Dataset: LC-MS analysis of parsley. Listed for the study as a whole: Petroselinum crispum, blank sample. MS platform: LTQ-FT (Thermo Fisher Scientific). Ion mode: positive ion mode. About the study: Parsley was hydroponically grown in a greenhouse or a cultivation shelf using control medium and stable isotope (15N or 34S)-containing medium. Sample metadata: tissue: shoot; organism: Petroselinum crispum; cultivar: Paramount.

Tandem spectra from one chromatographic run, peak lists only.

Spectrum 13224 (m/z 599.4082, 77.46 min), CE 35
- 203.133   14
- 221.018   100
- 222.090   67
- 299.239   14
- 391.293   24
- 392.364   39
- 420.445   13
- 428.337   28
- 507.485   16
- 508.356   50
- 526.286   11
- 564.487   17
- 581.929   16
- 582.546   66

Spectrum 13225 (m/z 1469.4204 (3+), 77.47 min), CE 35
- 1301.212   12
- 1367.069   15
- 1376.493   38
- 1413.536   28
- 1425.364   100
- 1426.436   14
- 1487.768   12
- 1593.523   31
- 1628.629   19
- 1678.371   53
- 1734.830   51
- 1808.519   43
- 1851.739   29
- 1990.820   26

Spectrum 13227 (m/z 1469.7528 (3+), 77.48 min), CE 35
- 1340.282   100
- 1344.227   23

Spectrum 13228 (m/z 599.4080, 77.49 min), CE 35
- 203.097   12
- 207.067   10
- 221.068   100
- 222.026   50
- 300.219   14
- 391.305   20
- 392.289   40
- 420.208   10
- 428.370   24
- 507.276   15
- 508.390   43
- 544.439   10
- 564.261   13
- 582.514   63

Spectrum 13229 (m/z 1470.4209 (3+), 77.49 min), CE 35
- 1376.428   49
- 1413.918   16
- 1419.774   7
- 1425.290   100
- 1486.901   6
- 1506.155   6
- 1629.038   15
- 1678.147   23
- 1678.847   7
- 1734.731   36
- 1808.053   22
- 1808.766   36
- 1852.178   28
- 1990.516   27

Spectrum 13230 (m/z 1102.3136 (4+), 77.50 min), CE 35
- 904.604   17
- 941.446   64
- 1033.261   30
- 1064.808   42
- 1065.587   100
- 1178.754   37
- 1345.369   20
- 1362.493   20
- 1371.995   27
- 1377.745   24
- 1426.131   31
- 1581.641   28
- 1630.488   29
- 1830.801   17

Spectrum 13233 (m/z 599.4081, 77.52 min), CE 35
- 221.098   100
- 222.167   56
- 247.240   12
- 300.138   14
- 373.447   12
- 391.190   25
- 392.338   32
- 420.275   21
- 427.424   14
- 428.273   20
- 508.470   42
- 564.368   13
- 581.673   11
- 582.402   62

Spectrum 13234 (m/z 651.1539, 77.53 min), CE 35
- 271.030   100
- 433.016   5
- 519.094   59
- 565.112   6

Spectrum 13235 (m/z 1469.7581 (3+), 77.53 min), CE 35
- 1151.460   100
- 1438.935   92
- 1440.658   68

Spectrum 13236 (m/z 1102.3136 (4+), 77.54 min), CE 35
- 1065.787   47
- 1070.031   57
- 1120.031   27
- 1152.444   54
- 1157.760   50
- 1219.209   27
- 1376.631   29
- 1377.385   100
- 1426.502   67
- 1488.380   55
- 1537.984   49
- 1594.609   34
- 1735.736   33
- 1793.397   28

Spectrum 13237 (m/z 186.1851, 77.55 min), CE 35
- 70.918   5
- 87.936   11
- 115.967   100
- 143.995   6

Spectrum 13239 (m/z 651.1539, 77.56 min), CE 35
- 271.080   100
- 433.134   5
- 475.219   3
- 519.138   57
- 565.167   4

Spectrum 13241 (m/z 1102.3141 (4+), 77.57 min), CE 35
- 1065.727   100
- 1069.985   53
- 1152.272   31
- 1178.228   33
- 1268.654   31
- 1357.751   45
- 1377.334   90
- 1383.184   32
- 1415.430   41
- 1425.982   45
- 1594.992   29
- 1726.909   39
- 1735.844   43
- 1736.865   33

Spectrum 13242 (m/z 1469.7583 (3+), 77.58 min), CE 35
- 704.536   9
- 1243.973   11
- 1414.946   16
- 1424.917   100
- 1448.684   25
- 1487.888   6
- 1806.904   12
- 1851.604   20

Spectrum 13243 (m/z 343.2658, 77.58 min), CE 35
- 282.091   4
- 307.266   4
- 325.239   100

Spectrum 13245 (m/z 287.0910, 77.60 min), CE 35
- 201.949   3
- 202.985   100

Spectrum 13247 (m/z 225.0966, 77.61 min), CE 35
- 146.986   8
- 154.944   5
- 165.064   13
- 168.892   14
- 178.989   7
- 180.966   7
- 182.924   14
- 183.904   30
- 189.066   48
- 197.114   12
- 204.053   8
- 207.034   100
- 208.082   11
- 209.010   17

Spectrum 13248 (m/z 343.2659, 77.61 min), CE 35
- 282.223   3
- 307.324   4
- 325.214   100

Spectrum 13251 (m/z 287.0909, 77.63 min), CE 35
- 202.967   100

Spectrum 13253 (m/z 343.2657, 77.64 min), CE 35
- 282.304   4
- 307.263   5
- 325.205   100

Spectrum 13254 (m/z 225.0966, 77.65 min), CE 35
- 123.127   7
- 146.961   8
- 165.106   12
- 169.125   9
- 179.011   9
- 180.973   6
- 183.114   16
- 183.941   26
- 189.092   44
- 197.119   8
- 204.200   5
- 206.980   100
- 208.128   8
- 209.046   7

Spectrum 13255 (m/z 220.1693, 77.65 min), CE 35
- 104.979   25
- 121.933   100
- 192.079   6

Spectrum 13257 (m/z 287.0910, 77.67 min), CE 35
- 202.935   100

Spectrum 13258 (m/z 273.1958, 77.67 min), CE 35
- 144.011   100
- 160.947   66
- 256.167   37

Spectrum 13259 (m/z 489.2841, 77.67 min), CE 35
- 147.052   15
- 215.166   14
- 221.164   10
- 233.273   12
- 251.227   24
- 269.091   5
- 289.297   8
- 307.270   9
- 325.254   100
- 471.310   40

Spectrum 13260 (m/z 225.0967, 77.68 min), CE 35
- 122.944   6
- 147.066   7
- 162.995   4
- 164.992   15
- 167.139   6
- 169.133   6
- 179.125   14
- 183.116   20
- 183.961   34
- 189.102   49
- 197.148   10
- 207.085   100
- 208.080   16
- 209.178   14

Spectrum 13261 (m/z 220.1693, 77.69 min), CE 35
- 104.979   24
- 121.971   100
- 192.060   6

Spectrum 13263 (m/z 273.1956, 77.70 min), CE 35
- 143.984   100
- 160.927   65
- 256.106   35

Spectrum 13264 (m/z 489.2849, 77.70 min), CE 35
- 147.095   12
- 215.234   11
- 221.192   12
- 233.148   12
- 251.121   25
- 269.169   8
- 289.305   7
- 307.254   8
- 325.277   100
- 453.396   3
- 471.405   39

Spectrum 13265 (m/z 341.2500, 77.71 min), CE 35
- 120.939   3
- 135.026   5
- 305.181   3
- 323.249   100

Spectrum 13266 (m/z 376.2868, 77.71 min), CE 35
- 254.934   53
- 272.819   20
- 284.291   38
- 302.213   16
- 313.061   20
- 316.245   34
- 326.102   15
- 331.372   17
- 335.247   31
- 341.213   44
- 346.095   14
- 358.258   100
- 359.191   38
- 362.285   34

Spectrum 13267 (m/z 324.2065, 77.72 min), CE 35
- 212.154   3
- 268.126   100

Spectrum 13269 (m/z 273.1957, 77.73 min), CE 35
- 143.952   100
- 160.946   64
- 256.135   31

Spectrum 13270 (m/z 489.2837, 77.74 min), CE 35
- 146.983   17
- 215.165   23
- 221.068   8
- 233.232   13
- 251.250   26
- 269.186   5
- 289.327   9
- 307.210   4
- 325.198   100
- 471.253   40

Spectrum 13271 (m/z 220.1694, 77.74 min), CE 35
- 105.044   24
- 121.999   100
- 192.041   7

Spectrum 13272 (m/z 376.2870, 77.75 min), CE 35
- 169.116   13
- 219.068   12
- 227.155   12
- 234.178   12
- 255.257   16
- 262.162   11
- 287.077   15
- 299.111   13
- 319.254   11
- 327.388   21
- 340.160   14
- 341.092   25
- 358.206   100
- 358.954   52

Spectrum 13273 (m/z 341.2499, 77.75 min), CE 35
- 247.216   5
- 305.289   5
- 323.176   100

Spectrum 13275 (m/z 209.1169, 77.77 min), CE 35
- 168.001   42
- 177.051   8
- 181.048   12
- 194.076   100

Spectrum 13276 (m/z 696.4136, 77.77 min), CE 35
- 252.196   53
- 269.089   84
- 274.036   75
- 354.954   76
- 457.193   51
- 516.869   79
- 549.468   95
- 562.161   52
- 576.326   81
- 607.866   63
- 622.317   47
- 635.415   74
- 660.326   100
- 661.273   47

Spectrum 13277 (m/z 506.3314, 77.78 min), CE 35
- 184.031   12
- 301.150   31
- 302.232   82
- 327.032   33
- 358.299   9
- 378.333   8
- 437.181   9
- 439.273   14
- 442.134   8
- 449.253   8
- 470.716   82
- 471.453   16
- 484.266   10
- 488.341   100

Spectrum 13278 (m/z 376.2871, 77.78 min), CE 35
- 150.183   12
- 152.111   15
- 168.958   24
- 242.028   13
- 253.015   19
- 283.032   15
- 326.912   12
- 347.337   27
- 348.266   20
- 356.440   19
- 358.388   100
- 359.373   42
- 363.404   13
- 368.154   15

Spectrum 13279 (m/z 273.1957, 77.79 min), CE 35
- 144.012   86
- 145.020   100
- 160.986   66
- 162.001   71
- 238.136   3
- 256.091   15
- 257.190   62

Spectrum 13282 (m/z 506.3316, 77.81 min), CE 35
- 156.921   10
- 209.095   13
- 285.142   9
- 302.091   24
- 333.265   10
- 340.966   8
- 376.930   8
- 464.796   10
- 470.488   14
- 471.302   44
- 484.958   9
- 488.343   100
- 489.264   22
- 498.145   9

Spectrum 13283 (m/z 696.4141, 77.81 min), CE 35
- 245.016   26
- 337.249   34
- 355.112   100
- 437.993   18
- 516.324   85
- 517.289   18
- 528.161   30
- 584.828   70
- 636.491   32
- 638.488   20
- 650.020   41
- 677.075   18
- 678.161   58
- 679.034   36

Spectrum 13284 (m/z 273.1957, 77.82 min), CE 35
- 144.020   98
- 144.970   100
- 160.982   64
- 162.020   72
- 256.181   16
- 257.156   61

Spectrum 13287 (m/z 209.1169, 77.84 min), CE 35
- 167.995   39
- 177.005   7
- 181.111   12
- 194.067   100

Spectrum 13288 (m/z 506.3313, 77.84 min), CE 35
- 252.934   20
- 296.979   12
- 301.087   39
- 302.196   68
- 326.874   23
- 356.134   11
- 359.238   11
- 403.301   11
- 448.448   20
- 460.526   18
- 470.352   17
- 471.273   100
- 488.407   69
- 497.350   11

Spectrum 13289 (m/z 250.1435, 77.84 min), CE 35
- 95.969   7
- 116.024   6
- 135.867   7
- 161.842   12
- 174.176   35
- 180.162   6
- 194.022   13
- 204.134   27
- 206.139   17
- 208.104   44
- 222.015   46
- 223.051   5
- 232.087   100
- 242.230   8

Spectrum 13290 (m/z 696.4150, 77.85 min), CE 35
- 263.259   26
- 316.123   25
- 336.862   33
- 355.046   100
- 466.961   38
- 499.208   59
- 503.338   33
- 516.567   34
- 596.616   41
- 606.279   24
- 609.436   30
- 610.861   35
- 661.393   47
- 678.305   95

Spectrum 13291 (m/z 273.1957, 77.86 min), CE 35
- 144.033   100
- 145.111   84
- 160.945   64
- 162.135   63
- 256.130   19
- 257.241   53

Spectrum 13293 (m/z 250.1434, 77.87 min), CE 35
- 135.824   17
- 138.115   16
- 152.091   14
- 174.161   26
- 175.994   14
- 194.092   13
- 204.063   32
- 217.966   25
- 220.044   27
- 222.181   36
- 229.059   13
- 232.169   100
- 235.031   32
- 241.279   15

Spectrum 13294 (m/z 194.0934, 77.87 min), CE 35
- 116.045   10
- 130.131   8
- 130.941   8
- 131.970   5
- 133.031   40
- 133.998   15
- 144.051   16
- 147.028   31
- 161.005   24
- 161.990   29
- 162.976   99
- 164.943   67
- 177.088   6
- 178.974   100

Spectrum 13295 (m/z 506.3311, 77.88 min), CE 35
- 295.310   14
- 299.097   16
- 302.229   12
- 315.113   14
- 321.214   15
- 328.240   15
- 395.282   26
- 403.150   17
- 404.909   15
- 419.468   18
- 447.464   22
- 448.889   68
- 489.343   100
- 490.218   24

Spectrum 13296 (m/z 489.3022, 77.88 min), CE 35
- 147.029   9
- 215.270   11
- 221.132   7
- 233.244   8
- 251.220   21
- 269.196   3
- 289.190   7
- 307.266   9
- 325.314   100
- 429.081   3
- 453.364   3
- 471.354   34

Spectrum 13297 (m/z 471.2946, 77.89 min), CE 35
- 161.095   5
- 182.927   5
- 217.127   19
- 235.165   18
- 307.166   7
- 309.200   100
- 325.320   11
- 343.260   10
- 361.333   9
- 399.390   5
- 417.341   28
- 430.096   5
- 435.330   26
- 453.179   35

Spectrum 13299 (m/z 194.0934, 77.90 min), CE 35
- 116.040   8
- 129.883   8
- 131.064   7
- 132.087   6
- 132.974   37
- 134.020   16
- 144.069   13
- 147.072   30
- 161.007   24
- 162.012   29
- 163.008   91
- 164.967   69
- 177.051   6
- 179.002   100

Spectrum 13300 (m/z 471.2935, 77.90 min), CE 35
- 161.108   7
- 201.058   6
- 217.195   20
- 235.159   16
- 307.147   8
- 309.330   100
- 325.243   12
- 343.264   9
- 361.330   6
- 379.314   8
- 417.370   30
- 430.074   6
- 435.308   24
- 453.319   41

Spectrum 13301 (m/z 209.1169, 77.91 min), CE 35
- 122.047   4
- 150.105   4
- 163.080   3
- 167.925   40
- 168.999   100
- 178.038   16
- 179.078   7
- 180.122   3
- 181.182   13
- 182.108   46
- 194.093   10
- 195.047   73

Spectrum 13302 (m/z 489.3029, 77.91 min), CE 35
- 147.031   8
- 215.201   16
- 221.069   4
- 233.152   9
- 251.216   17
- 269.259   5
- 289.257   6
- 307.120   9
- 325.238   100
- 357.232   3
- 453.487   3
- 471.274   33

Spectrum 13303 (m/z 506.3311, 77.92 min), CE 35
- 328.131   16
- 334.754   24
- 347.256   36
- 377.115   20
- 384.198   16
- 419.328   31
- 433.248   16
- 447.496   37
- 449.302   43
- 461.349   15
- 463.354   20
- 472.222   29
- 489.254   100
- 490.217   37

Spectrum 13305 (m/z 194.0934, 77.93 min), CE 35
- 116.037   11
- 129.965   7
- 130.958   7
- 132.065   6
- 132.994   41
- 133.975   18
- 143.925   14
- 147.029   34
- 161.016   27
- 162.014   31
- 163.024   99
- 164.991   69
- 177.088   7
- 178.982   100

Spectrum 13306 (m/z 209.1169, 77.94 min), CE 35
- 122.066   4
- 150.076   7
- 163.068   5
- 168.117   45
- 168.997   100
- 178.013   19
- 178.997   9
- 180.026   5
- 181.057   14
- 182.081   55
- 194.170   9
- 195.074   69

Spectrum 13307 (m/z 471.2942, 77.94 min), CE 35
- 217.179   19
- 227.164   6
- 235.133   21
- 259.223   7
- 277.154   6
- 309.306   100
- 325.250   11
- 343.314   13
- 351.211   7
- 361.283   8
- 399.314   5
- 417.221   40
- 435.242   29
- 453.267   49

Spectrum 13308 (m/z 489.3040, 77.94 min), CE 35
- 147.037   10
- 165.014   3
- 215.085   12
- 221.016   6
- 233.138   13
- 235.290   5
- 251.147   15
- 269.061   5
- 289.130   18
- 307.354   17
- 325.172   100
- 471.279   35

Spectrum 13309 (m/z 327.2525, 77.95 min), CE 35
- 129.007   3
- 175.011   4
- 213.125   6
- 217.169   17
- 227.060   4
- 235.224   31
- 249.156   7
- 250.919   19
- 253.110   5
- 281.161   3
- 291.315   5
- 309.213   100

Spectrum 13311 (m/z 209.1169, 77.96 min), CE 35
- 121.994   5
- 149.011   3
- 150.087   5
- 162.981   4
- 168.089   43
- 169.107   100
- 177.096   3
- 178.093   16
- 179.048   7
- 180.978   13
- 182.084   61
- 194.105   10
- 195.107   62

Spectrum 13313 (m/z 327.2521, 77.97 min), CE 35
- 129.033   4
- 143.069   3
- 155.120   3
- 213.095   5
- 217.172   20
- 227.123   5
- 235.144   37
- 237.218   3
- 249.211   6
- 250.909   16
- 253.118   5
- 281.152   4
- 291.222   4
- 309.203   100

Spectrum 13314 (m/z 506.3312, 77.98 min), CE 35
- 299.182   19
- 319.269   21
- 335.234   16
- 375.243   15
- 419.179   16
- 435.168   15
- 447.361   42
- 449.146   68
- 451.274   24
- 455.559   17
- 472.045   34
- 489.318   100
- 490.393   16
- 497.934   28

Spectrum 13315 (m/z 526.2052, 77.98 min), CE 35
- 297.907   31
- 326.224   28
- 354.237   52
- 444.312   65
- 463.003   30
- 465.284   28
- 466.385   31
- 468.317   32
- 480.899   41
- 507.406   100
- 508.454   57
- 509.365   73
- 512.297   28
- 516.718   59

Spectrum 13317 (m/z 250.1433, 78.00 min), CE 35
- 116.978   25
- 136.998   16
- 174.861   47
- 187.031   15
- 191.133   16
- 195.127   61
- 205.009   98
- 209.066   46
- 218.909   15
- 221.132   19
- 222.218   21
- 223.094   39
- 233.100   100
- 243.032   34

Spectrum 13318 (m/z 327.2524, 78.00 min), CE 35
- 174.956   3
- 213.041   5
- 217.146   18
- 227.143   4
- 235.194   30
- 249.224   5
- 250.873   16
- 253.071   5
- 291.171   3
- 309.180   100

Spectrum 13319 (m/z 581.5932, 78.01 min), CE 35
- 287.221   24
- 391.401   25
- 417.347   29
- 435.276   31
- 448.984   31
- 521.427   75
- 523.404   66
- 535.354   34
- 543.232   50
- 545.263   78
- 554.191   40
- 563.291   100
- 564.132   42
- 567.107   38

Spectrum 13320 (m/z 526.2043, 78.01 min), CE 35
- 202.055   35
- 293.228   32
- 354.719   51
- 375.167   57
- 390.758   43
- 402.476   37
- 412.479   38
- 451.334   58
- 452.353   61
- 463.056   51
- 466.481   100
- 506.711   56
- 507.564   72
- 508.732   95

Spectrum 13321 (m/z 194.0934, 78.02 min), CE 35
- 117.105   10
- 132.980   16
- 134.005   42
- 135.025   16
- 145.000   12
- 147.128   10
- 148.015   30
- 162.037   34
- 163.119   49
- 164.046   88
- 164.989   18
- 166.016   61
- 179.036   12
- 180.030   100

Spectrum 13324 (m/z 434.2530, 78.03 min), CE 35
- 271.031   51
- 272.126   100
- 273.018   19
- 346.190   16
- 374.282   13
- 375.260   9
- 382.992   7
- 386.242   7
- 388.288   11
- 401.483   9
- 403.413   13
- 416.357   51
- 417.110   41
- 418.146   8

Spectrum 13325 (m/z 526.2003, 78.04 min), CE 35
- 273.074   37
- 317.072   32
- 373.011   64
- 392.231   37
- 425.489   37
- 449.306   53
- 457.756   32
- 460.011   30
- 461.198   50
- 467.706   49
- 473.847   32
- 480.044   67
- 508.274   92
- 509.304   100

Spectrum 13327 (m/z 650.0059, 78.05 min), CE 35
- 247.166   14
- 271.135   100
- 272.099   23
- 425.416   19
- 475.234   33
- 477.186   15
- 517.502   17
- 549.369   20
- 567.266   13
- 593.241   27
- 603.803   16
- 613.487   15
- 631.359   75
- 632.310   58

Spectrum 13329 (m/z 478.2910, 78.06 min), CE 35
- 337.302   100
- 460.210   5

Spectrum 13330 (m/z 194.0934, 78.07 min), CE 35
- 117.027   10
- 132.010   9
- 132.953   16
- 134.025   44
- 134.965   16
- 145.004   15
- 147.977   31
- 162.002   29
- 163.039   46
- 164.028   100
- 164.995   15
- 166.010   63
- 179.039   12
- 180.014   98

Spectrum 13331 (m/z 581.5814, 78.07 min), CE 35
- 372.918   20
- 379.086   25
- 418.877   22
- 449.175   30
- 477.579   27
- 507.424   21
- 521.334   46
- 522.997   20
- 532.982   20
- 537.583   27
- 545.282   34
- 553.596   31
- 554.261   25
- 563.205   100

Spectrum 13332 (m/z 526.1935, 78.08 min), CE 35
- 292.018   40
- 360.365   44
- 408.311   93
- 413.381   50
- 434.680   46
- 436.421   52
- 440.477   87
- 466.551   45
- 468.339   59
- 490.142   83
- 495.306   48
- 507.731   100
- 509.564   70
- 516.808   73

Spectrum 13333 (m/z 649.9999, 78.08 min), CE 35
- 271.139   90
- 272.094   30
- 398.113   12
- 399.130   14
- 459.172   12
- 475.211   30
- 489.289   23
- 501.374   16
- 561.555   12
- 567.422   15
- 589.343   18
- 591.549   24
- 631.377   100
- 632.425   16

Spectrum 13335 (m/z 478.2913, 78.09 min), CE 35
- 337.300   100
- 460.121   5

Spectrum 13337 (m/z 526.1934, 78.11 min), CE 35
- 233.019   31
- 278.924   31
- 293.260   25
- 314.307   35
- 337.357   31
- 383.250   27
- 432.728   38
- 482.535   31
- 484.275   38
- 491.122   25
- 507.681   51
- 508.473   100
- 509.432   33
- 517.241   26

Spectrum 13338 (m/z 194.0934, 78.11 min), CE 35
- 116.977   11
- 131.080   10
- 132.974   16
- 134.008   41
- 135.081   17
- 145.091   15
- 148.066   32
- 162.103   32
- 162.993   37
- 164.003   96
- 165.142   21
- 165.990   61
- 179.092   15
- 180.124   100

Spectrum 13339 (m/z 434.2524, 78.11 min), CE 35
- 167.064   6
- 252.165   13
- 270.958   16
- 272.137   100
- 296.110   11
- 318.064   8
- 385.012   15
- 399.273   8
- 402.164   13
- 405.286   23
- 415.906   70
- 416.773   11
- 417.433   15
- 419.489   9

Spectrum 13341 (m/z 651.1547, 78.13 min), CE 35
- 271.044   100
- 433.088   6
- 519.202   64
- 565.037   6

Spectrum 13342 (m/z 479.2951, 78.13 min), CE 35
- 337.269   12
- 338.254   100
- 461.142   6

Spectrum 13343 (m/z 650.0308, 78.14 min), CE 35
- 271.032   100
- 299.280   19
- 340.998   19
- 365.120   16
- 409.298   21
- 433.165   14
- 500.106   14
- 539.447   21
- 549.755   16
- 555.971   22
- 613.311   28
- 631.437   73
- 632.393   45
- 642.052   15

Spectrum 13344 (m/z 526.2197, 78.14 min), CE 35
- 284.271   26
- 309.141   34
- 337.153   26
- 374.151   28
- 382.233   31
- 410.206   26
- 412.479   29
- 436.526   41
- 453.449   44
- 456.828   36
- 466.107   45
- 468.451   33
- 473.209   31
- 508.152   100

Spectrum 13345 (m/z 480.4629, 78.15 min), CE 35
- 308.378   3
- 337.299   30
- 338.240   22
- 339.333   100
- 462.290   7
